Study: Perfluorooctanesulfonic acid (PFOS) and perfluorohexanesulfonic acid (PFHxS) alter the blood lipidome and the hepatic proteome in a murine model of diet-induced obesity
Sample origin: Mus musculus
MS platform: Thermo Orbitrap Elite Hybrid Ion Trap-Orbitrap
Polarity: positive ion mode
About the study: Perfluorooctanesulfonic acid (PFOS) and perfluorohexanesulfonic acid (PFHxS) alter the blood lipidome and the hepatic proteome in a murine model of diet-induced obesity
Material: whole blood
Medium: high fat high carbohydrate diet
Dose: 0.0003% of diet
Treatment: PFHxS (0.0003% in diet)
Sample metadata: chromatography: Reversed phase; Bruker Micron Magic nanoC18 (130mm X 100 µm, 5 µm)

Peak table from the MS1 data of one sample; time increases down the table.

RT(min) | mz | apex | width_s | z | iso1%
33.91 | 350.166 | 9.3e2 | 22 | - | -
33.91 | 519.329 | 9.1e2 | 117 | - | -
33.91 | 365.266 | 8.6e2 | 22 | - | -
33.91 | 351.196 | 8.1e2 | 36 | - | -
33.94 | 403.246 | 6.7e3 | 136 | - | -
33.94 | 351.214 | 4.7e3 | 102 | - | -
33.94 | 407.241 | 3.0e3 | 99 | - | -
33.94 | 445.256 | 2.4e3 | 92 | - | -
33.94 | 487.302 | 2.4e3 | 161 | - | -
33.94 | 429.261 | 2.1e3 | 120 | - | -
33.94 | 374.230 | 1.9e3 | 72 | - | -
33.94 | 379.172 | 1.7e3 | 108 | - | -
33.94 | 383.156 | 1.7e3 | 18 | - | -
33.94 | 407.254 | 1.6e3 | 17 | - | -
33.94 | 425.251 | 1.2e3 | 85 | - | -
33.99 | 353.173 | 9.6e3 | 13 | - | -
33.99 | 367.136 | 8.2e3 | 16 | - | -
33.99 | 401.230 | 7.3e3 | 75 | - | -
33.99 | 389.251 | 6.9e3 | 19 | - | -
33.99 | 461.287 | 5.6e3 | 165 | - | -
33.99 | 353.040 | 4.4e3 | 106 | - | -
33.99 | 359.182 | 2.9e3 | 78 | - | -
33.99 | 381.225 | 1.4e3 | 148 | - | -
33.99 | 385.005 | 1.2e3 | 75 | - | -
33.99 | 427.089 | 1.1e3 | 61 | - | -
33.99 | 364.218 | 1.0e3 | 77 | - | -
33.99 | 483.258 | 9.3e2 | 23 | - | -
34.06 | 374.113 | 8.3e3 | 11 | - | -
34.06 | 375.155 | 7.1e3 | 14 | - | -
34.06 | 441.261 | 1.9e3 | 171 | - | -
34.06 | 464.306 | 1.7e3 | 97 | - | -
34.06 | 395.204 | 1.3e3 | 122 | - | -
34.06 | 350.238 | 1.3e3 | 33 | - | -
34.06 | 469.135 | 1.2e3 | 84 | - | -
34.06 | 491.085 | 1.2e3 | 94 | - | -
34.06 | 396.068 | 1.2e3 | 110 | - | -
34.06 | 382.044 | 1.1e3 | 176 | - | -
34.06 | 471.220 | 9.9e2 | 35 | - | -
34.12 | 373.081 | 4.6e3 | 166 | - | -
34.12 | 401.159 | 2.7e3 | 23 | - | -
34.12 | 395.259 | 2.5e3 | 159 | - | -
34.12 | 392.288 | 1.6e3 | 70 | - | -
34.12 | 413.007 | 1.3e3 | 148 | - | -
34.12 | 419.315 | 1.3e3 | 93 | - | -
34.17 | 389.112 | 1.3e4 | 38 | - | -
34.17 | 418.995 | 7.9e3 | 180 | 1 | 30
34.17 | 501.077 | 6.8e3 | 19 | - | -
34.17 | 393.014 | 5.4e3 | 29 | - | -
34.17 | 353.100 | 4.6e3 | 15 | - | -
34.17 | 375.097 | 4.1e3 | 20 | - | -
34.17 | 615.178 | 3.4e3 | 11 | - | -
34.17 | 371.316 | 3.4e3 | 38 | - | -
34.17 | 381.262 | 2.9e3 | 41 | - | -
34.17 | 427.059 | 2.9e3 | 213 | - | -
34.17 | 363.252 | 2.8e3 | 22 | - | -
34.17 | 358.248 | 1.5e3 | 50 | - | -
34.17 | 361.266 | 1.5e3 | 79 | - | -
34.17 | 402.233 | 1.4e3 | 112 | - | -
34.17 | 400.057 | 1.2e3 | 62 | - | -
34.25 | 381.101 | 7.0e3 | 159 | 1 | 17
34.25 | 371.240 | 3.1e3 | 20 | - | -
34.25 | 435.235 | 2.6e3 | 100 | - | -
34.25 | 374.102 | 1.8e3 | 53 | - | -
34.25 | 387.214 | 1.6e3 | 97 | - | -
34.25 | 517.049 | 1.5e3 | 164 | - | -
34.25 | 369.012 | 1.1e3 | 98 | - | -
34.25 | 529.349 | 9.6e2 | 31 | - | -
34.25 | 507.065 | 9.3e2 | 32 | - | -
34.31 | 463.303 | 7.8e3 | 79 | - | -
34.31 | 365.170 | 5.9e3 | 9 | - | -
34.31 | 431.276 | 2.6e3 | 124 | - | -
34.31 | 564.089 | 1.2e3 | 186 | - | -
34.31 | 476.299 | 1.1e3 | 24 | - | -
34.36 | 531.129 | 1.4e4 | 12 | 1 | 29
34.36 | 596.143 | 4.2e3 | 11 | 1 | 39
34.36 | 469.197 | 3.4e3 | 25 | - | -
34.36 | 563.374 | 1.9e3 | 17 | - | -
34.36 | 397.096 | 9.8e2 | 92 | - | -
34.36 | 374.080 | 9.0e2 | 58 | - | -
34.40 | 501.086 | 1.0e4 | 88 | 1 | 28
34.40 | 537.148 | 2.3e3 | 113 | - | -
34.40 | 427.068 | 9.8e2 | 10 | - | -
34.40 | 549.055 | 9.6e2 | 17 | - | -
34.45 | 489.088 | 1.3e4 | 176 | - | -
34.45 | 507.362 | 5.9e3 | 128 | - | -
34.45 | 451.230 | 1.6e3 | 59 | - | -
34.45 | 370.314 | 1.6e3 | 76 | - | -
34.45 | 381.242 | 1.4e3 | 57 | - | -
34.45 | 437.214 | 1.2e3 | 25 | - | -
34.45 | 435.147 | 1.0e3 | 21 | - | -
34.49 | 441.152 | 9.5e3 | 10 | - | -
34.49 | 364.209 | 3.3e3 | 10 | - | -
34.49 | 546.351 | 2.5e3 | 164 | - | -
34.49 | 355.281 | 1.4e3 | 85 | - | -
34.49 | 545.343 | 1.4e3 | 185 | - | -
34.49 | 459.078 | 1.3e3 | 119 | - | -
34.49 | 474.076 | 1.2e3 | 102 | - | -
34.49 | 383.026 | 1.0e3 | 47 | - | -
34.52 | 525.373 | 5.2e3 | 169 | - | -
34.52 | 483.153 | 1.1e3 | 161 | - | -
